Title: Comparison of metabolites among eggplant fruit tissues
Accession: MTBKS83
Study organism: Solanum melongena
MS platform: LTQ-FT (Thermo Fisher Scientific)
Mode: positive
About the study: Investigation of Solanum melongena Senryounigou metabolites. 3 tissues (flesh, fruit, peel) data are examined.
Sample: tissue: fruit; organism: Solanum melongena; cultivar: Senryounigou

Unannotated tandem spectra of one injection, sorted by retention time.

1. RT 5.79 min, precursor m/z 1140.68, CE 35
(1010.73 4)
(1053.71 4)
(1054.55 3)
(1081.66 100)
(1082.72 59)
(1083.68 22)
(1084.67 5)
(1111.73 3)
(1112.77 2)
(1121.70 41)
(1122.73 27)
(1123.68 10)
(1124.83 2)

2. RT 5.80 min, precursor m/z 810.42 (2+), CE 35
(666.25 22)
(667.05 7)
(680.11 100)
(681.14 28)
(722.72 18)
(727.89 7)
(736.33 96)
(737.04 80)
(737.95 11)
(788.28 12)
(789.05 7)
(793.41 13)
(994.69 9)
(1065.59 10)
(1164.70 31)
(1165.64 14)
(1221.56 10)
(1222.53 11)

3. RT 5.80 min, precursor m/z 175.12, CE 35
(60.01 32)
(70.18 6)
(112.01 7)
(113.11 2)
(115.36 2)
(116.18 38)
(130.10 29)
(131.24 2)
(140.08 21)
(141.09 4)
(157.10 49)
(158.08 100)
(159.13 12)

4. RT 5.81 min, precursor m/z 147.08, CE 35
(130.05 100)
(131.12 6)

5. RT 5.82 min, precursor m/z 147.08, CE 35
(130.03 100)
(131.08 4)

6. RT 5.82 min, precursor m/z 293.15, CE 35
(130.10 4)
(147.15 100)

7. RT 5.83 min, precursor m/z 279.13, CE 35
(147.19 100)
(205.04 5)
(249.15 2)
(260.23 4)

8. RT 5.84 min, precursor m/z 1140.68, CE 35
(914.72 2)
(1010.52 5)
(1053.64 5)
(1054.84 3)
(1081.72 100)
(1082.71 55)
(1083.64 24)
(1084.55 4)
(1121.76 43)
(1122.75 14)
(1123.71 7)
(1124.82 3)

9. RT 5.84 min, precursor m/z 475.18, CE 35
(133.22 31)
(134.18 33)
(216.28 100)
(246.24 10)
(291.95 31)
(323.12 11)
(324.86 18)
(329.15 30)
(342.25 41)
(342.98 40)
(344.13 9)
(377.28 44)
(408.07 44)
(414.97 48)
(426.87 26)
(458.31 15)

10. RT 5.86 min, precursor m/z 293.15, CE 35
(130.17 4)
(147.09 100)

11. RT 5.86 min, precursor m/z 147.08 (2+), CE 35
(101.10 2)
(130.04 100)
(131.13 5)

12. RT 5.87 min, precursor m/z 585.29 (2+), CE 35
(378.25 20)
(417.00 45)
(489.50 100)

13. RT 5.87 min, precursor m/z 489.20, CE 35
(147.11 100)
(342.23 5)

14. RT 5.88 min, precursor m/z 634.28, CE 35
(380.66 44)
(413.22 100)
(487.36 43)

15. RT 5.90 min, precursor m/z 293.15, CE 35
(130.09 4)
(147.08 100)

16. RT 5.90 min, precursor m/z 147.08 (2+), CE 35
(101.09 2)
(130.07 100)
(131.04 5)

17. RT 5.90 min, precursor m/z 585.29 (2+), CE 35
(292.89 66)
(309.36 100)

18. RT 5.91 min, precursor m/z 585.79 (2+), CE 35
(184.11 34)
(291.73 23)
(292.49 84)
(293.15 37)
(436.85 26)
(438.86 100)
(487.07 17)
(555.53 34)

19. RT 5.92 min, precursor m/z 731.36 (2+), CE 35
(557.56 100)

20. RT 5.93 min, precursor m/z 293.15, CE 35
(130.11 4)
(147.14 100)

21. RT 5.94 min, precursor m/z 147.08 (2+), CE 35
(130.04 100)
(131.11 5)

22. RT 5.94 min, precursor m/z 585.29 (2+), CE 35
(186.33 41)
(340.95 100)
(397.55 86)

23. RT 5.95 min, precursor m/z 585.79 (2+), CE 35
(185.37 13)
(292.69 100)
(293.48 7)
(294.12 8)
(395.22 22)
(438.29 9)
(440.55 5)
(449.28 11)

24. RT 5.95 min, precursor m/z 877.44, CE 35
(594.43 20)
(853.21 100)

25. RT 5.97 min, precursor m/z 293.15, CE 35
(130.07 5)
(147.06 100)

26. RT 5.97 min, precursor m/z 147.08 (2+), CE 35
(130.05 100)
(131.15 5)

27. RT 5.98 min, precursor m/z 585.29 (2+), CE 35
(184.00 100)
(397.35 65)
(421.22 26)
(440.38 34)
(464.13 41)

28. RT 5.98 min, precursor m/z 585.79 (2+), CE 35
(239.19 30)
(292.66 13)
(390.42 25)
(466.01 39)
(495.22 35)
(532.40 100)

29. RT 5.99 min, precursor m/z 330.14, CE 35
(184.12 100)
(285.02 2)
(286.10 3)
(314.18 3)

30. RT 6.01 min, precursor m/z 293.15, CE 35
(130.09 5)
(147.09 100)

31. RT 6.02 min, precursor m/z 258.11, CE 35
(104.14 100)
(105.18 6)

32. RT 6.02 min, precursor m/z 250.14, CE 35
(147.16 100)
(173.12 6)

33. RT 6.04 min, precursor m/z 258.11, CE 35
(104.08 100)
(105.18 5)

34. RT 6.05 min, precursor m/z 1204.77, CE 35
(647.39 3)
(665.37 12)
(892.21 3)
(1043.55 9)
(1083.57 3)
(1101.48 100)
(1102.70 3)

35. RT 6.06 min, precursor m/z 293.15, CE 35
(130.09 4)
(147.11 100)

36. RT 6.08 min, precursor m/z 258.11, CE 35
(104.10 100)
(105.16 5)

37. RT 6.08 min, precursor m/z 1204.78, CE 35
(607.31 2)
(665.21 8)
(892.64 3)
(1101.50 100)
(1102.53 4)

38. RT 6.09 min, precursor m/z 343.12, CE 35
(163.06 5)
(181.04 2)
(289.04 6)
(325.02 100)

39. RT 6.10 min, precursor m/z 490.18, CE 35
(147.05 3)
(148.08 100)
(310.14 3)

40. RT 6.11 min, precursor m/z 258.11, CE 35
(104.21 100)
(105.15 6)

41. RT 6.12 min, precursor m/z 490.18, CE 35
(147.24 3)
(148.11 100)
(310.00 4)

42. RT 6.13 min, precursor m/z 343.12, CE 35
(127.12 2)
(163.10 2)
(180.14 5)
(258.69 3)
(288.25 4)
(289.01 16)
(325.00 100)
(326.05 8)

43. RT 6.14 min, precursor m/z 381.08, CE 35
(290.18 17)
(291.12 3)
(311.97 100)
(313.07 18)
(314.10 10)

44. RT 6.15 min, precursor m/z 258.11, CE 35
(104.11 100)
(105.21 5)

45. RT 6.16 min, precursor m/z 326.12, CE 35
(127.18 5)
(145.06 7)
(162.95 10)
(216.96 2)
(247.18 3)
(253.07 7)
(258.86 15)
(271.04 22)
(272.20 3)
(288.91 100)
(289.99 10)
(307.07 7)

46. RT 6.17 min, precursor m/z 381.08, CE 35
(219.14 2)
(290.22 12)
(311.14 6)
(312.05 100)
(313.06 12)
(314.07 13)

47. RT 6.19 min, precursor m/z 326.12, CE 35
(127.14 5)
(145.10 7)
(163.07 13)
(217.07 3)
(223.03 2)
(247.13 3)
(253.01 8)
(258.91 14)
(271.07 26)
(272.15 3)
(288.35 16)
(288.99 100)
(289.95 11)
(307.05 8)

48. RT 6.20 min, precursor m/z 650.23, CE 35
(241.20 2)
(253.12 5)
(259.09 4)
(271.07 3)
(289.03 16)
(325.02 100)
(326.04 5)
(485.67 3)
(486.74 11)

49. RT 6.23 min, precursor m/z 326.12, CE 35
(127.07 4)
(145.11 6)
(162.98 10)
(223.03 3)
(247.10 3)
(253.04 7)
(258.90 13)
(271.07 22)
(272.19 3)
(287.48 2)
(288.89 100)
(289.87 10)
(307.01 6)

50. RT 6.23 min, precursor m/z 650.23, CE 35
(223.19 4)
(235.23 2)
(253.14 5)
(259.01 2)
(271.13 9)
(289.00 21)
(324.98 100)
(326.11 2)
(486.03 6)
(486.76 9)

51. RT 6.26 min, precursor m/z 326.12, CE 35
(127.07 5)
(145.02 7)
(163.04 11)
(217.00 3)
(223.22 2)
(247.11 3)
(253.07 8)
(258.18 3)
(258.90 17)
(271.03 28)
(272.14 4)
(288.25 18)
(288.96 100)
(289.97 12)
(307.06 8)

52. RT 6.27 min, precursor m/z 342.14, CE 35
(163.05 3)
(180.17 6)
(258.83 3)
(271.12 7)
(288.34 5)
(289.02 27)
(307.05 3)
(324.98 100)
(326.11 2)

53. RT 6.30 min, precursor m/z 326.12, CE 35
(127.10 5)
(145.02 7)
(162.94 10)
(216.92 3)
(222.99 3)
(247.13 4)
(253.01 7)
(258.89 12)
(271.04 22)
(272.17 2)
(288.92 100)
(290.01 10)
(306.97 7)

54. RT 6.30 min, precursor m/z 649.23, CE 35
(223.12 5)
(229.20 2)
(247.24 2)
(253.04 8)
(258.62 3)
(271.15 13)
(289.06 34)
(306.25 3)
(325.07 100)
(415.42 4)
(418.40 2)
(486.55 21)

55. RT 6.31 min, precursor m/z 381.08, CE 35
(219.12 3)
(290.09 18)
(290.74 3)
(311.96 100)
(313.06 12)
(314.10 12)

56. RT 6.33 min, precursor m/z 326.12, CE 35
(127.06 5)
(145.03 7)
(162.96 11)
(216.98 3)
(223.02 3)
(247.12 4)
(252.99 8)
(258.95 15)
(268.24 3)
(271.05 26)
(272.17 3)
(288.32 15)
(289.01 100)
(290.00 11)
(306.99 9)

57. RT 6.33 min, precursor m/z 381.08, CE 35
(201.14 2)
(219.14 2)
(290.19 25)
(311.95 100)
(313.09 16)
(314.19 12)

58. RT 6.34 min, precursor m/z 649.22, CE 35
(199.45 15)
(223.20 4)
(271.08 10)
(289.08 35)
(306.29 21)
(307.32 16)
(309.15 2)
(325.03 100)
(468.13 3)
(486.18 5)
(558.45 2)
(608.53 9)

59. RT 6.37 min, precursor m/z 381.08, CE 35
(201.06 2)
(290.17 15)
(310.18 3)
(311.93 100)
(313.05 12)
(314.03 10)

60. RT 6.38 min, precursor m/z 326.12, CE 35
(127.12 4)
(145.04 6)
(162.98 11)
(216.97 2)
(247.08 2)
(253.02 9)
(258.94 14)
(268.24 6)
(271.02 23)
(272.10 3)
(288.93 100)
(289.96 13)
(307.05 5)

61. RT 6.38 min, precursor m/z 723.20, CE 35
(381.26 100)
(551.58 3)
(629.60 4)
(633.16 2)

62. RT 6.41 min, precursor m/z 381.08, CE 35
(201.06 4)
(219.08 5)
(290.06 5)
(310.22 3)
(311.89 100)
(313.00 13)
(314.03 12)

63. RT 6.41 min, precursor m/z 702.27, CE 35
(258.69 5)
(289.06 2)
(324.70 18)
(343.09 2)
(360.10 100)
(430.75 4)
(505.35 5)
(522.61 18)

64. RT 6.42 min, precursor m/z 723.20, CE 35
(381.20 100)

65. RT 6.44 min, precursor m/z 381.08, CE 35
(201.06 5)
(219.04 5)
(311.93 100)
(313.02 13)
(314.14 14)

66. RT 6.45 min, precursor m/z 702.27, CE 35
(258.39 23)
(289.15 12)
(306.72 15)
(324.60 18)
(325.29 4)
(342.03 13)
(343.06 100)
(360.13 74)
(361.01 34)
(375.41 19)
(487.03 14)
(504.07 6)
(505.02 23)
(521.26 14)
(522.26 49)
(523.17 17)
(568.87 10)

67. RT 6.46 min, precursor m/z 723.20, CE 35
(381.18 100)

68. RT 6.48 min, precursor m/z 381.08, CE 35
(200.97 4)
(219.05 5)
(311.09 4)
(312.07 100)
(313.09 13)
(314.08 12)

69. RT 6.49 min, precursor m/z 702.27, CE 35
(276.14 12)
(288.77 18)
(325.13 100)
(342.97 25)
(359.67 42)
(360.60 21)
(460.28 29)
(484.99 16)
(486.45 35)
(504.95 62)
(522.70 37)
(571.30 4)

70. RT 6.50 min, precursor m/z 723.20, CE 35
(381.14 100)

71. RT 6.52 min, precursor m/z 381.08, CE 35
(201.11 4)
(219.09 5)
(310.98 8)
(312.01 100)
(313.03 13)
(314.02 8)

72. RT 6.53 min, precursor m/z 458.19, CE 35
(132.94 30)
(145.05 23)
(147.01 18)
(192.82 18)
(295.04 42)
(296.00 12)
(324.74 21)
(326.14 18)
(343.07 19)
(362.32 97)
(367.09 100)
(367.96 46)
(410.49 21)
(440.29 10)

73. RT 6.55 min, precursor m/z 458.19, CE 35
(130.24 7)
(259.38 23)
(277.82 55)
(295.07 25)
(295.83 50)
(303.29 21)
(307.32 35)
(311.36 52)
(362.09 100)
(362.73 40)
(367.02 44)
(368.14 41)
(413.21 24)
(420.55 12)
(428.64 33)

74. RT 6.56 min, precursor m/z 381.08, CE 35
(116.21 2)
(201.15 5)
(219.12 5)
(310.02 3)
(311.16 16)
(312.04 100)
(313.06 12)
(314.15 10)
